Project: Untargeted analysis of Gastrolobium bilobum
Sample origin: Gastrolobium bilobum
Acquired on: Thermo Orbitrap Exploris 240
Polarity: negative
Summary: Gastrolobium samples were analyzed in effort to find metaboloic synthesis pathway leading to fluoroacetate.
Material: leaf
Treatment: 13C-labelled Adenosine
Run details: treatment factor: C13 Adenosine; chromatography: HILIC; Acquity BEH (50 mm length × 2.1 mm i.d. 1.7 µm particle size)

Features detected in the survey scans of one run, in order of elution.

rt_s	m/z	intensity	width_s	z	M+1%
84	334.8636	5.3e4	3	-	-
84	386.9285	4.9e4	3	-	-
84	370.9544	1.2e5	3	-	-
84	254.9352	8.3e4	2	-	-
84	256.9331	6.3e4	3	-	-
84	93.0079	4.6e5	2	-	-
84	336.8588	2.6e5	4	1	11
84	335.8911	1.5e5	6	-	-
84	255.0188	6.8e4	9	-	-
85	387.8430	4.9e4	3	-	-
85	478.1567	4.3e5	1	1	24
85	451.1377	2.0e5	1	1	30
85	211.0823	1.9e5	2	-	-
85	199.8868	1.2e5	2	-	-
85	68.9958	9.9e4	4	-	-
85	307.8561	7.4e4	3	-	-
85	404.8461	6.3e4	3	-	-
85	529.1538	5.8e4	1	-	-
85	240.8709	5.4e4	2	-	-
85	201.0535	2.0e5	2	-	-
85	207.9187	1.7e5	3	-	-
85	165.0768	1.6e5	2	-	-
85	340.8366	1.4e5	4	-	-
85	376.8124	1.3e5	2	-	-
85	228.0725	9.6e4	2	-	-
85	486.7659	7.5e4	2	-	-
85	482.7893	5.8e4	2	-	-
85	549.2018	4.9e4	1	-	-
85	191.8551	5.0e5	3	-	-
85	279.0696	8.4e4	1	-	-
85	202.0732	6.3e4	2	-	-
85	183.8483	4.7e4	2	-	-
85	314.1093	1.5e5	2	-	-
85	166.8332	1.4e5	3	-	-
85	182.8966	1.2e5	3	-	-
85	136.9098	1.1e5	4	-	-
85	241.8990	1.1e5	2	-	-
85	366.8570	8.4e4	4	-	-
85	224.8035	8.2e4	3	-	-
85	203.0506	6.7e4	2	-	-
85	186.8976	5.8e4	3	-	-
85	325.1845	5.5e4	6	-	-
85	197.8898	3.5e5	3	-	-
85	386.8413	3.5e5	3	-	-
85	216.8769	3.3e5	2	-	-
85	245.9842	1.8e5	3	-	-
85	330.8071	5.7e4	3	-	-
85	155.8742	1.9e5	3	-	-
85	141.8681	1.8e5	2	-	-
85	287.0902	1.1e5	2	-	-
85	364.8722	7.8e4	3	-	-
85	226.8013	7.0e4	3	-	-
85	212.8847	6.4e4	2	-	-
85	197.8522	6.0e4	2	-	-
85	178.8152	6.0e4	3	-	-
85	243.8994	5.0e4	2	-	-
86	180.8997	3.8e5	3	-	-
86	172.8679	3.2e5	3	-	-
86	185.8657	2.4e5	3	-	-
86	158.8467	1.6e5	3	-	-
86	297.1192	1.6e5	2	-	-
86	421.1652	1.3e5	2	-	-
86	143.8652	1.2e5	2	-	-
86	174.8649	7.2e4	2	-	-
86	388.8417	6.6e4	3	-	-
86	153.9000	6.5e4	3	-	-
86	194.9058	5.9e4	2	-	-
86	170.8708	4.5e5	3	-	-
86	146.9660	3.5e5	2	-	-
86	126.8810	1.2e5	3	-	-
86	408.8231	1.0e5	3	-	-
86	306.0579	5.8e4	4	-	-
86	384.8460	5.8e4	3	-	-
86	159.8787	5.4e4	3	-	-
86	174.8286	5.0e4	3	-	-
86	159.8693	4.8e4	2	-	-
86	68.0142	4.6e4	7	-	-
86	124.9840	4.5e4	2	-	-
86	157.8720	1.2e5	2	-	-
86	326.9034	9.2e4	3	-	-
86	163.8396	7.6e4	2	-	-
86	129.9758	5.9e4	3	-	-
86	223.9086	5.4e4	3	-	-
86	80.9748	1.3e5	6	-	-
86	326.8301	8.9e4	1	-	-
86	248.8872	6.1e4	3	-	-
86	267.8479	4.7e4	1	-	-
86	258.9159	2.5e5	3	-	-
86	378.8102	5.7e4	3	-	-
86	342.8773	4.9e4	2	-	-
86	197.9631	4.5e4	2	-	-
87	128.8781	6.9e4	3	-	-
87	337.8435	5.2e4	6	-	-
87	138.9069	4.5e4	3	-	-
87	161.8846	4.5e4	5	-	-
87	456.1721	5.7e4	1	-	-
87	723.0869	4.6e4	2	-	-
87	171.0663	2.1e5	1	-	-
87	669.1673	1.8e5	1	-	-
87	626.1704	7.1e4	1	-	-
87	159.8868	6.0e4	8	-	-
87	737.1551	4.6e4	2	-	-
87	168.9810	4.5e4	4	-	-
87	372.1150	2.3e5	1	1	19
87	345.0959	7.4e4	1	-	-
87	662.1395	7.2e4	1	-	-
87	135.0425	4.5e4	1	-	-
88	147.0664	5.8e4	4	-	-
88	145.0507	5.3e4	4	-	-
88	191.0198	1.0e5	3	-	-
88	251.0205	7.9e4	4	-	-
88	137.9867	4.7e4	6	-	-
88	68.0016	1.2e5	3	-	-
88	98.9068	8.6e4	3	-	-
88	77.0044	2.8e5	1	-	-
88	355.1035	1.7e5	1	1	25
88	99.0088	1.3e5	7	-	-
88	111.0088	5.8e4	5	-	-
88	670.1709	5.6e4	1	-	-
89	659.1384	5.4e5	2	1	33
89	687.1607	3.8e5	1	1	35
89	175.0612	2.0e5	1	-	-
89	117.0192	1.5e5	4	-	-
89	69.2409	1.5e5	2	-	-
89	68.9957	1.1e5	2	-	-
89	343.1396	6.1e4	1	-	-
89	691.1492	5.6e4	2	-	-
89	388.0920	3.4e5	1	1	14
89	371.1018	1.5e5	1	-	-
89	361.0731	1.2e5	1	-	-
89	163.9858	5.6e4	3	-	-
89	205.9324	4.8e4	1	-	-
89	165.0226	1.4e5	6	-	-
89	215.0392	5.9e4	2	-	-
89	191.9321	4.6e4	1	-	-
89	222.9346	1.7e5	1	-	-
89	207.9186	1.1e5	5	-	-
89	269.0315	8.4e4	2	-	-
89	199.8869	6.5e4	2	-	-
89	290.9221	6.4e4	1	-	-
89	263.9382	4.6e4	2	-	-
90	261.0005	1.7e5	1	-	-
90	204.0879	1.6e5	3	-	-
90	144.9919	8.1e4	2	-	-
90	455.1538	7.4e4	1	-	-
90	267.0834	7.3e4	2	-	-
90	425.1397	5.8e4	1	-	-
90	184.9843	5.1e4	8	-	-
90	450.1617	5.6e5	1	1	23
90	318.9798	1.1e5	12	-	-
90	423.1430	1.9e5	1	-	-
90	487.0909	1.1e5	1	1	26
90	513.0386	8.1e4	1	-	-
90	501.1592	6.7e4	1	-	-
90	338.8592	4.7e4	5	-	-
90	173.0455	5.3e4	3	-	-
90	319.1400	5.3e4	1	-	-
90	421.1366	6.6e4	2	-	-
90	140.9861	5.3e4	2	-	-
90	182.9781	4.9e4	2	-	-
90	656.1465	6.7e4	2	-	-
91	390.1074	7.7e4	1	-	-
91	184.0615	7.6e4	2	-	-
91	57.9757	4.9e4	4	-	-
91	130.0510	1.3e5	2	-	-
91	235.0823	1.3e5	2	-	-
91	230.1035	4.7e4	2	-	-
91	593.1510	3.7e5	1	1	26
91	94.9807	2.4e5	1	-	-
91	449.2030	1.3e5	1	1	31
91	376.8124	1.0e5	4	-	-
91	629.1281	8.1e4	2	-	-
91	189.0404	5.9e4	1	-	-
91	197.8898	1.8e5	7	-	-
91	188.0353	1.1e5	1	-	-
91	187.8553	4.9e4	1	-	-
92	151.0262	5.6e5	1	-	-
92	276.8990	6.6e4	1	-	-
92	143.9520	5.2e4	6	-	-
92	161.0456	5.1e4	9	-	-
92	278.8958	4.6e4	1	-	-
92	120.0316	1.7e5	1	-	-
92	187.0028	5.2e4	1	-	-
92	93.0079	4.9e5	4	-	-
92	253.9976	5.6e4	1	-	-
92	181.0177	2.3e5	2	-	-
92	363.0286	1.4e5	1	-	-
92	209.0666	9.2e4	2	-	-
92	173.0044	6.8e4	4	-	-
92	294.9820	5.0e4	1	-	-
92	236.8305	4.7e4	2	-	-
92	226.0569	4.5e4	1	-	-
92	199.0379	2.3e5	1	-	-
92	391.0799	1.1e5	1	-	-
92	257.0434	1.1e5	1	-	-
92	208.0615	7.5e4	2	-	-
92	112.0153	5.8e4	6	-	-
92	201.0350	5.1e4	2	-	-
92	284.0623	1.4e5	1	-	-
92	231.9468	8.8e4	2	-	-
